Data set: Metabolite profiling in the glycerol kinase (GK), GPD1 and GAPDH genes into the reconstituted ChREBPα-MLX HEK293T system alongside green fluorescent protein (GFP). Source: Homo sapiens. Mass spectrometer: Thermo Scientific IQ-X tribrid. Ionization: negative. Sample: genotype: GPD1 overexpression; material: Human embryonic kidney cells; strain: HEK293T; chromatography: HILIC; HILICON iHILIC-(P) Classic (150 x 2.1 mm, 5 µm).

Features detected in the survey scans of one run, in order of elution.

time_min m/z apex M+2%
1.97 330.167 4.5e4 -
1.97 217.144 1.7e4 -
2.00 133.051 7.8e4 -
2.00 438.299 4.6e4 -
2.00 153.023 3.6e4 -
2.00 610.372 3.6e4 -
2.00 116.018 2.7e4 -
2.02 437.267 9.9e4 -
2.02 130.033 5.1e4 -
2.02 169.018 4.5e4 -
2.02 134.061 4.4e4 -
2.02 374.139 4.0e4 -
2.02 85.066 3.5e4 -
2.02 566.346 3.1e4 -
2.02 463.282 2.8e4 -
2.02 401.204 2.3e4 -
2.02 293.114 1.6e4 -
2.02 449.186 1.6e4 -
2.02 419.257 1.5e4 -
2.05 173.082 2.1e5 -
2.05 231.124 1.1e5 -
2.05 275.150 1.1e5 -
2.05 540.330 7.8e4 -
2.05 461.267 6.6e4 -
2.05 563.346 6.6e4 -
2.05 93.071 5.3e4 -
2.05 570.377 4.8e4 -
2.05 259.130 4.3e4 -
2.05 520.341 3.9e4 -
2.05 198.118 3.7e4 -
2.05 204.033 3.3e4 -
2.05 201.034 2.7e4 -
2.05 261.171 2.3e4 -
2.05 120.012 2.3e4 -
2.05 457.234 2.1e4 -
2.05 167.046 1.6e4 -
2.05 188.035 1.6e4 -
2.07 111.082 1.9e5 -
2.07 199.115 1.4e5 -
2.07 568.361 5.3e4 -
2.07 295.140 4.6e4 -
2.07 580.325 3.8e4 -
2.07 205.144 3.4e4 -
2.07 221.103 3.0e4 -
2.07 360.177 1.6e4 -
2.10 151.007 1.6e5 -
2.10 99.009 1.4e5 -
2.10 111.045 1.2e5 -
2.10 537.331 1.0e5 -
2.10 219.087 9.8e4 20
2.10 206.049 9.2e4 -
2.10 133.992 8.3e4 -
2.10 257.139 7.3e4 -
2.10 494.325 6.3e4 -
2.10 247.119 6.1e4 -
2.10 180.019 4.4e4 -
2.10 199.072 4.1e4 -
2.10 203.002 3.6e4 -
2.10 328.188 3.3e4 -
2.10 129.058 3.2e4 -
2.10 421.272 3.0e4 -
2.10 125.001 2.9e4 -
2.10 530.301 2.7e4 -
2.10 464.278 2.6e4 -
2.10 433.236 2.5e4 -
2.10 273.091 2.2e4 -
2.10 447.191 2.0e4 -
2.10 253.086 1.8e4 -
2.10 227.202 1.6e4 -
2.10 129.061 1.5e4 -
2.10 218.049 1.4e4 -
2.12 177.077 1.7e5 -
2.12 177.023 1.6e5 -
2.12 407.220 1.4e5 -
2.12 144.067 1.4e5 -
2.12 203.129 1.3e5 -
2.12 98.061 1.2e5 -
2.12 395.256 1.1e5 -
2.12 131.035 1.1e5 -
2.12 98.025 1.0e5 -
2.12 80.965 9.9e4 -
2.12 83.050 9.8e4 -
2.12 126.056 9.3e4 -
2.12 371.152 7.1e4 -
2.12 259.076 6.5e4 -
2.12 105.056 6.1e4 -
2.12 255.124 5.6e4 -
2.12 178.018 5.4e4 -
2.12 98.967 5.3e4 -
2.12 78.959 4.8e4 -
2.12 270.812 3.9e4 -
2.12 117.019 3.9e4 -
2.12 71.014 2.9e4 -
2.12 535.315 2.8e4 -
2.12 239.140 2.8e4 -
2.12 201.124 2.6e4 -
2.12 295.807 1.9e4 -
2.12 343.199 1.8e4 -
2.12 284.125 1.7e4 -
2.12 160.044 1.7e4 -
2.12 110.025 1.7e4 -
2.12 492.309 1.4e4 -
2.12 413.204 1.4e4 -
2.12 148.070 1.3e4 -
2.15 91.022 1.8e5 -
2.15 227.104 1.2e5 -
2.15 227.140 9.8e4 -
2.15 231.135 4.8e4 -
2.15 93.001 4.3e4 -
2.15 163.061 3.1e4 -
2.15 79.957 1.7e4 -
2.15 109.029 1.6e4 -
2.17 528.294 1.7e5 -
2.17 381.205 9.7e4 -
2.17 251.114 8.9e4 -
2.17 174.077 8.2e4 -
2.17 145.014 7.1e4 -
2.17 324.193 2.9e4 -
2.17 273.171 2.9e4 -
2.17 215.104 2.1e4 -
2.17 127.051 1.7e4 -
2.20 131.071 2.1e5 -
2.20 144.012 1.6e5 -
2.20 243.160 1.4e5 -
2.20 100.040 1.4e5 -
2.20 252.055 1.1e5 -
2.20 277.018 1.1e5 -
2.20 229.145 1.0e5 -
2.20 189.113 8.7e4 -
2.20 316.151 8.5e4 -
2.20 121.076 6.6e4 -
2.20 161.045 6.3e4 -
2.20 187.109 6.1e4 -
2.20 175.098 5.4e4 -
2.20 137.036 4.4e4 -
2.20 222.044 3.6e4 -
2.20 314.172 3.5e4 -
2.20 284.161 3.1e4 -
2.20 247.082 3.0e4 -
2.20 155.035 2.9e4 -
2.20 225.077 2.5e4 -
2.20 213.124 2.3e4 -
2.20 271.155 2.3e4 -
2.20 189.040 2.2e4 -
2.20 139.051 2.1e4 -
2.20 249.098 2.0e4 -
2.20 138.056 2.0e4 -
2.20 342.167 1.6e4 -
2.22 112.040 1.7e5 -
2.22 201.088 1.6e5 -
2.22 84.045 1.1e5 -
2.22 97.029 9.8e4 -
2.22 468.198 7.8e4 -
2.22 207.087 7.2e4 -
2.22 458.342 3.9e4 -
2.22 191.092 3.9e4 -
2.22 245.114 2.8e4 -
2.22 258.145 2.5e4 -
2.22 306.076 2.2e4 -
2.22 168.067 1.9e4 -
2.22 116.035 1.9e4 -
2.22 341.183 1.6e4 -
2.22 172.098 1.3e4 -
2.22 152.535 1.3e4 -
2.27 73.029 7.5e4 -
2.27 169.098 5.2e4 -
2.27 88.988 4.2e4 -
2.27 434.214 3.4e4 -
2.27 86.025 2.7e4 -
2.27 102.020 2.5e4 -
2.27 227.997 1.5e4 -
2.30 166.054 1.9e5 5
2.30 96.970 1.7e5 -
2.30 91.030 1.2e5 -
2.30 85.004 7.2e4 -
2.30 140.996 7.0e4 -
2.30 118.051 4.8e4 -
2.30 170.997 2.7e4 -
2.30 147.030 2.7e4 -
2.30 157.062 1.6e4 -
2.30 127.015 1.6e4 -
2.30 191.021 1.5e4 -
2.30 138.941 1.3e4 -
2.33 126.031 2.8e4 -
2.33 96.977 2.8e4 -
2.33 194.906 2.5e4 -
2.33 172.958 2.1e4 -
2.33 90.010 1.9e4 -
2.33 193.050 1.3e4 -
2.35 103.999 1.4e4 -
2.38 96.009 4.0e4 -
2.38 133.087 1.5e4 -
2.43 112.971 2.2e4 -
2.46 155.002 1.4e4 -
2.48 82.954 4.6e4 -
2.48 72.993 3.0e4 -
2.51 100.022 4.7e4 -
2.51 149.035 1.3e4 -
2.54 191.082 1.1e5 -
2.54 185.045 4.4e4 -
2.56 87.012 3.8e4 -
2.56 96.977 2.4e4 -
2.56 339.088 1.6e4 -
2.56 87.013 1.4e4 -
2.56 222.044 1.3e4 -
2.59 236.056 3.2e4 -
2.59 411.144 2.2e4 -
2.61 87.010 1.2e5 -
2.61 85.029 9.2e4 -
2.61 241.083 6.3e4 -
2.61 166.051 5.1e4 -
2.61 179.035 3.8e4 -
2.61 277.059 2.9e4 -
2.61 187.109 2.1e4 -
2.61 115.043 1.8e4 -
2.61 115.044 1.7e4 -
2.61 107.050 1.3e4 -
2.61 257.078 1.3e4 -
2.64 125.035 5.7e4 -
2.69 217.119 2.6e4 -
2.69 163.097 2.0e4 -
2.72 357.061 1.4e5 -
2.72 178.027 1.2e5 -
2.74 120.996 2.8e4 -
2.77 144.030 2.1e5 -
2.77 132.012 9.9e4 -
2.77 201.088 7.3e4 -
2.77 100.004 5.2e4 -
2.77 186.077 4.3e4 -
2.77 272.125 2.4e4 -
2.77 202.072 2.3e4 -
2.77 360.147 1.4e4 -
2.77 258.146 1.3e4 -
2.77 256.077 1.3e4 -
2.77 193.071 1.2e4 -
2.80 437.214 1.6e5 4
2.80 215.067 9.2e4 -
2.80 148.007 5.0e4 -
2.80 71.014 3.6e4 -
2.80 254.080 3.4e4 -
2.80 171.077 2.7e4 -
2.80 363.141 2.0e4 -
2.80 180.033 1.5e4 -
2.82 146.082 6.5e4 -
2.82 147.066 3.9e4 -
2.82 168.070 2.3e4 -
2.82 219.102 2.2e4 -
2.82 475.170 2.0e4 -
2.82 130.055 1.8e4 -
2.82 168.073 1.6e4 -
2.82 130.053 1.5e4 -
2.82 459.196 1.4e4 -
2.82 168.075 1.4e4 -
2.82 138.056 1.3e4 -
2.82 160.065 1.3e4 -
2.82 180.041 1.3e4 -
2.82 160.067 1.2e4 -
2.85 112.986 1.9e5 -
2.85 150.056 1.7e5 -
2.85 345.126 6.7e4 -
2.85 218.093 4.9e4 -
2.85 218.091 4.9e4 -
2.85 395.163 4.7e4 -
2.85 445.199 4.5e4 -
2.85 256.059 3.8e4 -
2.85 240.085 3.2e4 -
2.85 468.198 2.4e4 -
2.85 152.072 2.2e4 -
2.85 344.130 1.9e4 -
2.85 244.100 1.5e4 -
2.87 218.113 4.4e4 -
2.87 303.081 2.0e4 -
2.87 155.035 1.4e4 -
2.87 444.203 1.2e4 -
2.90 146.046 2.0e5 -
2.90 146.966 5.2e4 -
2.90 266.084 3.9e4 -
2.90 319.054 2.3e4 -
2.90 409.128 1.8e4 -
2.90 218.119 1.8e4 -
2.90 321.080 1.7e4 -
2.92 322.077 7.0e4 -
2.92 196.028 4.1e4 -
2.92 165.041 1.9e4 -
2.92 346.015 1.8e4 -
2.92 231.068 1.8e4 -
2.95 162.940 2.3e4 -
2.95 316.739 1.3e4 -
2.98 275.049 1.3e4 -
3.10 227.067 7.2e4 -
3.15 111.020 1.3e5 -
3.25 187.029 1.6e4 -
3.28 279.068 1.6e4 -
3.30 187.046 1.1e5 -
3.30 90.030 3.8e4 -
3.30 438.217 2.3e4 -
3.30 257.077 2.0e4 -
3.40 101.061 5.2e4 -
3.40 187.031 4.4e4 -
3.40 187.054 3.4e4 -
3.43 287.093 1.8e4 -
3.45 316.120 1.3e5 -
3.45 437.213 1.1e5 -
3.45 315.124 3.3e4 -
3.45 475.169 3.2e4 -
3.45 434.214 3.1e4 -
3.47 431.164 1.3e4 -
3.52 249.063 2.7e4 -
3.52 422.112 2.3e4 -
3.52 447.138 2.0e4 -
3.52 459.195 1.9e4 -
3.55 187.032 5.1e4 -
3.55 218.091 1.5e4 -
3.60 163.040 1.4e4 -
3.62 71.014 2.0e5 -
3.62 115.021 7.4e4 -
3.62 89.247 4.2e4 -
3.62 223.016 2.1e4 -
3.62 925.742 1.7e4 -
3.62 188.921 1.7e4 -
3.64 88.802 3.1e4 -
3.69 187.049 1.0e5 -
3.69 288.089 6.8e4 -
3.72 89.030 1.1e5 -
3.72 114.024 1.8e4 -
3.74 222.016 4.9e4 -
3.74 192.998 1.9e4 -
3.77 298.989 4.4e4 -
3.77 270.975 3.2e4 -
3.77 169.062 2.8e4 -
3.77 92.032 2.3e4 -
3.77 201.038 1.8e4 -
3.77 255.088 1.8e4 -
3.79 222.011 4.0e4 -
3.79 186.923 2.3e4 -
3.79 300.112 2.0e4 -
3.79 342.833 1.8e4 -
3.82 187.050 1.1e5 -
3.82 212.007 9.6e4 -
3.82 187.052 4.3e4 -
3.82 89.018 4.3e4 -
3.82 223.009 4.2e4 -
3.82 250.995 3.0e4 -
3.82 217.012 2.1e4 -
3.82 178.018 1.9e4 -
3.84 116.035 1.6e5 -
3.84 74.025 1.4e5 -
3.84 196.072 1.2e5 -
3.84 258.079 1.1e5 -
3.84 452.170 1.0e5 -
3.84 172.061 1.0e5 -
3.84 133.050 1.0e5 -
3.84 199.072 7.6e4 -
3.84 231.068 6.8e4 -
3.84 189.077 6.6e4 -
3.84 144.066 5.8e4 -
3.84 142.051 5.2e4 -
3.84 130.051 4.9e4 -
3.84 164.035 4.3e4 -
3.84 216.087 3.9e4 -
3.84 89.035 3.3e4 -
3.84 316.085 3.3e4 -
3.84 257.082 2.9e4 -
3.84 163.061 2.4e4 -
3.84 259.119 2.1e4 -
3.84 179.035 1.9e4 -
3.84 127.015 1.6e4 -
3.86 217.052 1.9e5 -
3.86 288.120 7.6e4 -
3.86 344.146 5.7e4 -
3.86 112.040 4.5e4 -
3.86 139.051 4.3e4 -
3.86 144.030 3.9e4 -
3.86 215.129 3.7e4 -
3.86 149.045 2.8e4 -
3.86 203.092 2.7e4 -
3.86 117.056 2.4e4 -
3.86 256.093 1.6e4 -
3.86 327.167 1.5e4 -
3.86 236.092 1.5e4 -
3.86 244.130 1.5e4 -
3.86 301.151 1.3e4 -
3.89 162.023 7.9e4 -
3.89 398.204 2.0e4 -
3.89 307.129 1.4e4 -
3.89 168.028 1.4e4 -
3.91 87.045 6.6e4 -
3.91 293.099 5.9e4 -
3.91 131.010 4.7e4 -
3.91 331.055 3.8e4 -
3.91 184.001 2.8e4 -
3.91 315.080 2.5e4 -
3.91 187.072 2.5e4 -
3.91 219.068 1.7e4 -
3.91 147.043 1.5e4 -
3.91 273.145 1.4e4 -
3.91 357.133 1.3e4 -
3.94 217.083 2.1e5 2
3.94 235.039 9.7e4 -
3.94 134.047 7.4e4 -
